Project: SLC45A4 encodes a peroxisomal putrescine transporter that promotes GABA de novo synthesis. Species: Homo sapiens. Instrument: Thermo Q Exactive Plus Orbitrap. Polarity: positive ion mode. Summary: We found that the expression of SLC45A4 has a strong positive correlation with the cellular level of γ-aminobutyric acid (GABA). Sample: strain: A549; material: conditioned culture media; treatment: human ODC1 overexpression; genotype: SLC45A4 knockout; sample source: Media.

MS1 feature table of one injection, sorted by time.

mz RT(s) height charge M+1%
274.201 208 1.0e5 - -
143.056 208 9.8e4 - -
113.035 208 7.0e4 - -
179.056 208 4.2e4 - -
284.295 208 5.2e4 - -
203.068 209 2.0e5 - -
139.061 209 1.6e5 - -
232.066 209 6.1e4 - -
222.062 209 5.7e4 - -
156.088 209 5.4e4 - -
170.118 209 1.2e5 - -
183.051 209 1.1e5 - -
175.087 209 4.8e4 - -
235.118 209 4.8e4 - -
115.076 209 4.3e4 - -
269.089 209 4.0e4 - -
174.113 209 4.0e4 - -
555.890 210 1.4e5 - -
615.941 210 1.1e5 - -
157.076 210 9.6e4 - -
130.065 210 6.1e4 - -
243.064 210 5.1e4 - -
234.170 210 4.1e4 - -
276.196 210 4.1e4 - -
137.046 210 2.6e5 - -
129.077 210 2.5e5 - -
297.217 210 1.1e5 - -
207.018 210 4.7e4 - -
301.056 210 4.6e4 - -
284.185 210 4.5e4 - -
128.933 210 4.5e4 - -
158.981 210 4.4e4 - -
160.095 210 4.3e4 - -
156.102 210 4.1e4 - -
308.185 210 4.1e4 - -
201.073 211 1.3e5 - -
172.097 211 4.8e4 - -
588.959 211 2.9e5 - -
595.934 211 2.9e5 - -
619.882 211 2.0e5 - -
550.915 211 1.2e5 - -
478.860 211 1.0e5 - -
612.942 211 9.3e4 - -
573.911 211 5.2e4 - -
574.914 211 5.1e4 - -
577.871 211 4.9e4 - -
533.888 211 4.0e4 - -
289.293 211 4.0e4 - -
617.887 211 4.0e4 - -
366.139 211 5.2e4 - -
214.943 212 6.6e4 - -
173.916 212 4.4e4 - -
80.948 212 1.9e5 - -
126.066 212 4.2e4 - -
228.196 212 4.1e4 - -
231.084 213 1.2e5 - -
512.895 213 4.9e4 - -
232.023 213 6.6e4 - -
82.945 214 7.6e4 - -
216.940 214 4.2e4 - -
121.065 214 4.0e4 - -
338.108 214 5.1e4 - -
199.073 216 4.0e4 - -
341.252 216 4.1e4 - -
130.098 218 5.1e4 - -
135.114 218 9.6e4 - -
203.223 219 4.2e4 - -
121.084 220 1.5e5 - -
322.213 221 4.3e4 - -
118.065 221 1.0e5 - -
138.055 222 9.1e4 - -
232.154 222 5.2e4 - -
595.914 222 1.7e5 - -
540.890 223 2.7e5 - -
574.912 223 2.5e5 - -
567.942 223 2.4e5 - -
478.860 223 2.0e5 - -
593.938 223 2.0e5 - -
591.938 223 2.0e5 - -
573.912 223 1.6e5 - -
577.872 223 1.6e5 - -
512.895 223 1.5e5 - -
586.964 223 1.4e5 - -
668.822 223 1.1e5 - -
617.887 223 1.1e5 - -
596.914 223 1.1e5 - -
256.014 223 1.1e5 - -
657.944 223 1.1e5 - -
533.888 223 9.8e4 - -
600.923 223 9.2e4 - -
564.890 223 6.7e4 - -
616.917 223 6.3e4 - -
496.304 223 5.8e4 - -
240.180 223 4.2e4 - -
392.265 223 4.2e4 - -
195.149 223 4.1e4 - -
556.886 223 1.1e5 - -
583.896 223 8.4e4 - -
107.050 223 4.4e4 - -
268.175 223 4.0e4 - -
